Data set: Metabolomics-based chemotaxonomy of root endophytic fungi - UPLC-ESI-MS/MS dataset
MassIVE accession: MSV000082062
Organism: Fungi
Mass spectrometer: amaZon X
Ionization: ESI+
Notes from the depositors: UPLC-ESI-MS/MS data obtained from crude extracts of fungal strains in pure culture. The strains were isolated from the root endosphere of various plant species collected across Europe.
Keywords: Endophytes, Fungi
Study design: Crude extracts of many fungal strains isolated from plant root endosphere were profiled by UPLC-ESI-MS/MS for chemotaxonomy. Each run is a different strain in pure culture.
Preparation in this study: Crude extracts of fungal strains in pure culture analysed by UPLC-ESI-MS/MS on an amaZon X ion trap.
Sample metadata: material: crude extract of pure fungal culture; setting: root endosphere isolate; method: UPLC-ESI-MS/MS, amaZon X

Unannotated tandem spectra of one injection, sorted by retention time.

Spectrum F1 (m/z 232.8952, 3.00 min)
m/z,intensité
145.133,31
154.878,38
163.031,41
173.097,55
175.117,65
185.164,37
187.021,26
212.849,30
213.944,41
215.099,100

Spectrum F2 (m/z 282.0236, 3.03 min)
m/z,intensité
135.119,14
180.075,44
205.056,100
206.112,19
220.043,20
231.043,15
236.962,16
247.243,39
263.103,58
265.237,19

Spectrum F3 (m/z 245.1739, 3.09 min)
m/z,intensité
143.076,38
157.040,34
159.146,35
185.160,88
189.019,45
199.098,78
201.065,55
203.050,53
217.147,97
227.112,100

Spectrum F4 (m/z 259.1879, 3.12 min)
m/z,intensité
100.116,22
103.105,22
151.146,26
173.972,100
207.209,28
213.115,29
239.055,23
240.105,97
240.815,26
241.079,31

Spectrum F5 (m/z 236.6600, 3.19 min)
m/z,intensité
118.074,100
147.150,20
149.979,11
161.108,16
175.039,21
189.147,26
195.038,14
199.113,16
207.070,23
217.145,81

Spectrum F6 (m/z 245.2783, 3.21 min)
m/z,intensité
120.097,50
173.004,30
185.058,55
187.081,29
197.102,35
199.117,35
215.083,26
217.048,100
225.981,38
227.132,86

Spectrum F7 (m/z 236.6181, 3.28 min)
m/z,intensité
118.047,100
159.092,18
161.063,14
175.102,20
189.136,32
199.186,28
207.028,24
217.142,92
220.013,14
234.982,15

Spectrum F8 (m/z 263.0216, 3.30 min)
m/z,intensité
175.921,33
189.033,44
199.122,47
203.804,33
207.111,32
217.058,30
217.984,40
227.105,52
233.961,65
245.095,100

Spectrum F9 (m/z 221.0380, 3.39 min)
m/z,intensité
159.930,20
163.117,18
175.168,21
183.991,23
193.032,30
200.938,100
201.202,20
202.047,62
203.114,52
218.896,25

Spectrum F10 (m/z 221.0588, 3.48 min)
m/z,intensité
111.095,73
161.104,41
163.122,43
175.954,39
191.959,35
193.136,51
200.961,100
201.187,40
202.116,65
203.016,94

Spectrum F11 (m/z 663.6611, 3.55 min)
m/z,intensité
495.242,16
496.212,17
551.265,88
552.300,36
604.225,9
607.328,100
608.319,28
616.702,8
620.763,8
643.945,9

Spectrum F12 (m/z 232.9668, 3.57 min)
m/z,intensité
139.053,14
141.146,18
155.053,15
158.995,21
163.087,16
172.994,31
175.039,57
186.946,21
213.058,57
215.124,100

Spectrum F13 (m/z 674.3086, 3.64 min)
m/z,intensité
244.131,28
245.095,6
504.197,100
505.202,18
506.269,4
614.797,4
654.849,4
655.329,5
656.205,5
656.828,5

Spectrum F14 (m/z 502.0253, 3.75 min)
m/z,intensité
283.059,82
372.974,62
419.043,45
420.056,69
438.007,46
456.717,40
473.029,54
474.020,44
483.170,100
485.110,48

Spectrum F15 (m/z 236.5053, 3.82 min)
m/z,intensité
118.056,35
123.033,13
133.061,16
161.116,17
176.082,18
189.212,31
191.050,13
198.998,14
207.000,17
217.133,100

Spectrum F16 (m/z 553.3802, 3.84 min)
m/z,intensité
244.086,100
245.065,32
505.897,14
506.893,12
507.926,14
519.804,11
533.896,12
534.226,11
535.082,14
535.865,17

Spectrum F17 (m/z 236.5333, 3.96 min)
m/z,intensité
118.102,32
147.147,11
175.149,24
179.070,16
189.133,25
190.195,9
191.161,13
199.194,10
207.138,15
217.130,100

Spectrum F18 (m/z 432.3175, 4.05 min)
m/z,intensité
249.016,3
403.137,58
404.081,10
413.244,5
414.073,4
415.204,100
416.180,18

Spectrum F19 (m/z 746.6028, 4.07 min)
m/z,intensité
655.733,11
682.267,100
683.292,43
684.155,9
698.509,12
698.756,11
699.661,10
700.084,9
727.186,8
729.139,12

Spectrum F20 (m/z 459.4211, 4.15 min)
m/z,intensité
133.120,87
177.055,98
221.130,44
299.945,41
371.213,100
372.145,45
415.144,70
416.197,46
439.816,60
443.148,49

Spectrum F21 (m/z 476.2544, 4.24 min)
m/z,intensité
229.154,35
230.145,6
353.123,4
415.264,2
432.195,2
457.151,6
458.192,2
459.221,100
460.185,22
461.160,2

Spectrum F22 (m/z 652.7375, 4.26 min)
m/z,intensité
244.056,81
245.055,6
409.244,6
410.052,7
440.212,100
441.213,15
505.084,5
549.032,6
591.866,5
629.866,5

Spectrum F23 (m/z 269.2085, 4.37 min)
m/z,intensité
207.110,20
221.101,10
233.053,99
234.054,11
251.060,100
252.073,9

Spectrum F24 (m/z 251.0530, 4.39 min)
m/z,intensité
117.036,5
173.051,3
179.037,3
191.032,14
207.050,42
215.010,6
221.045,59
231.034,7
232.029,4
233.025,100

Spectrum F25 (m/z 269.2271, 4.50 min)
m/z,intensité
207.104,20
208.092,3
221.080,12
233.066,100
234.080,12
239.058,3
251.061,73
252.072,5

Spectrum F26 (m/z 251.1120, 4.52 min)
m/z,intensité
191.035,9
205.095,3
207.058,22
208.114,3
215.074,4
221.030,33
223.100,2
231.132,9
232.075,6
233.042,100

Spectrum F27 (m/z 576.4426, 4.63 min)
m/z,intensité
183.160,18
211.149,30
251.153,61
326.152,78
433.148,18
461.221,100
462.213,33
529.854,13
558.146,14
558.647,10

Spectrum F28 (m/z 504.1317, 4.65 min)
m/z,intensité
205.099,12
420.512,6
459.206,53
460.216,13
468.184,5
469.157,13
485.167,6
486.128,8
487.189,100
488.129,23

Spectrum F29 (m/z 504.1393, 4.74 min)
m/z,intensité
229.148,40
283.107,16
420.019,19
459.198,76
460.166,17
467.227,21
485.143,26
486.057,23
487.177,100
488.272,15

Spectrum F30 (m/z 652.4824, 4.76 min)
m/z,intensité
440.265,7
543.951,5
547.264,5
607.927,7
617.034,11
633.278,7
634.669,8
635.252,100
635.860,7
636.254,18

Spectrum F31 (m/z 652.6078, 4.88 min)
m/z,intensité
244.082,15
440.167,21
474.055,10
526.041,11
591.985,12
593.182,11
607.849,9
634.045,12
635.281,100
636.282,19

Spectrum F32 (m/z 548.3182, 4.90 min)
m/z,intensité
309.082,19
401.058,17
490.204,16
501.069,27
502.104,64
503.252,69
513.024,19
529.257,17
530.755,22
531.196,100

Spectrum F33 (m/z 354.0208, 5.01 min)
m/z,intensité
207.996,100
222.957,25
227.814,27
292.091,85
307.014,51
325.074,46
334.139,48
335.123,34
336.105,36
337.043,25

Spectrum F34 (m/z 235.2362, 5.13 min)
m/z,intensité
135.153,11
163.149,29
165.030,24
176.035,19
189.090,56
191.093,57
193.066,32
207.062,100
217.059,36
220.037,86

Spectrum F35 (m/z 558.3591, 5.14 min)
m/z,intensité
470.048,100
471.069,38
472.050,6
482.070,10
496.039,9
514.061,32
515.053,31
516.071,9
540.031,14
541.051,8

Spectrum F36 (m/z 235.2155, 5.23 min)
m/z,intensité
159.086,33
165.087,21
173.075,21
176.103,10
189.060,33
191.092,66
193.052,33
207.076,100
217.032,32
220.114,52

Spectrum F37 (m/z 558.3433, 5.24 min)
m/z,intensité
457.030,6
470.075,100
471.075,43
472.118,12
482.018,8
496.098,11
514.060,32
515.080,27
516.057,6
540.027,18

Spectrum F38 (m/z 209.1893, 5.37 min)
m/z,intensité
121.051,4
138.035,4
138.999,8
149.036,6
163.114,17
176.097,6
177.045,5
180.057,6
191.070,100
192.970,6

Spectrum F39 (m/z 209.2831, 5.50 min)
m/z,intensité
135.153,4
139.077,13
145.057,5
149.092,4
163.071,16
167.108,7
176.138,9
178.986,5
180.016,9
191.057,100

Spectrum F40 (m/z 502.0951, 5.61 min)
m/z,intensité
283.110,30
373.016,24
420.044,100
421.041,22
456.059,20
475.027,25
482.183,24
483.202,38
484.153,47
485.126,28

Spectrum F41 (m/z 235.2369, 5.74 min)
m/z,intensité
127.109,32
159.120,37
173.097,39
175.073,54
189.054,48
191.040,69
207.051,87
215.114,70
217.156,95
220.048,100

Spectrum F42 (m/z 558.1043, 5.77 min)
m/z,intensité
398.313,22
470.048,100
471.036,37
512.085,11
514.061,46
515.067,10
523.036,11
539.171,11
540.061,32
541.051,15

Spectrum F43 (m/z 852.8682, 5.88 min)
m/z,intensité
398.279,20
399.369,5
560.342,3
706.445,100
707.429,41
708.465,9

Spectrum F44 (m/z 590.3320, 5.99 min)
m/z,intensité
470.116,4
510.046,29
511.045,20
528.037,32
529.034,19
554.039,28
555.022,13
572.005,100
573.013,29
574.023,6

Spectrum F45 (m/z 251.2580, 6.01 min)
m/z,intensité
176.053,3
179.178,3
189.094,6
191.040,7
192.834,3
207.097,23
221.029,90
222.056,4
233.067,100
234.007,3

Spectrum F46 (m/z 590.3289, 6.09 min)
m/z,intensité
510.059,46
511.071,16
528.073,46
529.080,18
554.030,44
555.074,20
556.056,8
572.016,100
572.996,32
574.016,6

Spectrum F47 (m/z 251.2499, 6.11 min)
m/z,intensité
191.055,3
205.071,2
207.072,17
215.054,2
221.056,85
231.113,3
233.034,100

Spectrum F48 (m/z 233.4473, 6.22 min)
m/z,intensité
147.047,19
161.099,19
173.060,12
175.104,18
177.110,63
187.129,8
191.043,45
205.048,78
215.040,14
218.004,100

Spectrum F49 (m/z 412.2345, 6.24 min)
m/z,intensité
190.103,26
267.142,34
283.113,26
392.096,24
393.084,21
394.186,40
396.273,24
397.270,100
398.228,25
410.279,21

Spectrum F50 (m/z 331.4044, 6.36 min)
m/z,intensité
214.018,9
215.064,6
243.071,10
259.109,5
270.081,38
271.090,10
299.081,100
300.077,21
313.079,5
314.060,11

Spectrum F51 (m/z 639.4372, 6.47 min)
m/z,intensité
331.135,100
515.012,28
554.029,75
555.976,43
579.102,41
596.182,21
597.079,58
598.114,36
620.963,22
623.063,36

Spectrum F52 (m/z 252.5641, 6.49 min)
m/z,intensité
191.094,39
205.072,14
207.096,11
209.063,8
217.057,33
221.055,4
223.079,10
233.049,100
234.044,15
235.023,23

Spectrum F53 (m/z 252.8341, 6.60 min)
m/z,intensité
191.109,31
207.094,16
209.078,37
215.075,14
217.046,16
221.047,17
222.991,19
233.086,83
234.068,16
235.063,100

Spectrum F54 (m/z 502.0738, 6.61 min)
m/z,intensité
283.088,31
372.980,21
419.052,20
420.045,100
420.515,33
473.044,15
482.210,34
483.215,30
484.208,26
485.113,17

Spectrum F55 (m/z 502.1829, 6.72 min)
m/z,intensité
205.114,20
283.100,27
420.040,100
473.066,25
475.057,24
482.212,61
483.241,44
484.150,28
485.145,26
486.025,18

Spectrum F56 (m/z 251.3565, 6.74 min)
m/z,intensité
177.029,12
205.055,37
206.036,5
207.110,7
214.989,3
221.026,7
223.041,3
231.160,8
232.177,4
233.077,100

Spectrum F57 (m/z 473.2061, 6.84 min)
m/z,intensité
329.195,44
401.225,12
419.235,25
437.214,44
438.227,16
443.090,12
453.225,32
454.241,12
455.265,100
456.230,38

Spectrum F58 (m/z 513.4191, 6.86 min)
m/z,intensité
317.087,17
318.156,5
329.164,7
387.175,100
388.182,26
433.041,3
443.120,8
455.168,6
495.247,6
496.194,4

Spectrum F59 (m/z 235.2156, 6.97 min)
m/z,intensité
130.053,26
162.022,21
165.111,30
189.076,88
191.082,96
192.110,37
193.032,91
207.089,80
217.129,69
220.039,100

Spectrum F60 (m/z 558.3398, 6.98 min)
m/z,intensité
470.105,100
471.058,29
496.007,49
514.098,38
515.013,68
516.157,46
516.945,22
518.496,22
521.349,27
541.021,21
